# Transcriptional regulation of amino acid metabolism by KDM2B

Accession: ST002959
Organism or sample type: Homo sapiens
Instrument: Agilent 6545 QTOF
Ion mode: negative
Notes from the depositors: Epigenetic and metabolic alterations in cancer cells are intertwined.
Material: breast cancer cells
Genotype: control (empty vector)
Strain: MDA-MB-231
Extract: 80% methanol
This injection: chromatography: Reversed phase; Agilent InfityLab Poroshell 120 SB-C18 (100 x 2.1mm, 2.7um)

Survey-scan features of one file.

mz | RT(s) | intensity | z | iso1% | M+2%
457.0101 | 893 | 5.8e4 | - | - | -
278.0513 | 893 | 5.7e4 | - | - | -
411.0075 | 893 | 5.3e4 | - | - | -
593.0255 | 893 | 4.8e4 | - | - | -
185.0060 | 893 | 4.6e4 | - | - | -
622.9943 | 893 | 3.8e4 | - | - | -
651.0287 | 894 | 9.1e4 | - | - | -
599.0155 | 894 | 7.8e4 | - | - | -
654.9995 | 894 | 4.8e4 | - | - | -
681.0169 | 894 | 4.3e4 | - | - | -
351.0091 | 894 | 6.3e4 | - | - | -
641.0254 | 894 | 4.6e4 | - | - | -
215.1648 | 894 | 3.6e4 | - | - | -
299.2594 | 894 | 3.6e4 | - | - | -
511.0017 | 895 | 5.6e4 | - | - | -
385.0116 | 895 | 3.8e4 | - | - | -
315.2540 | 895 | 3.6e4 | - | - | -
503.0140 | 896 | 5.7e4 | - | - | -
729.0185 | 896 | 4.2e4 | - | - | -
136.9086 | 896 | 3.6e4 | - | - | -
393.0980 | 897 | 9.1e4 | 1 | 29 | -
333.0778 | 897 | 1.3e5 | - | - | -
543.0078 | 897 | 6.1e4 | - | - | -
478.9957 | 897 | 4.3e4 | - | - | -
531.0075 | 898 | 7.4e4 | - | - | -
463.0214 | 898 | 5.5e4 | - | - | -
444.9924 | 898 | 4.5e4 | - | - | -
589.0115 | 898 | 3.9e4 | - | - | -
239.0670 | 898 | 6.5e4 | - | - | -
180.8987 | 899 | 5.5e4 | - | - | -
711.0278 | 899 | 5.7e4 | - | - | -
541.0120 | 899 | 5.6e4 | - | - | -
377.2577 | 899 | 4.7e4 | - | - | -
649.0102 | 899 | 4.3e4 | - | - | -
249.1528 | 900 | 6.3e4 | - | - | -
697.0494 | 900 | 6.2e4 | - | - | -
467.0147 | 900 | 5.6e4 | - | - | -
489.0167 | 900 | 4.8e4 | - | - | -
172.0270 | 900 | 4.6e4 | - | - | -
413.0247 | 900 | 3.7e4 | - | - | -
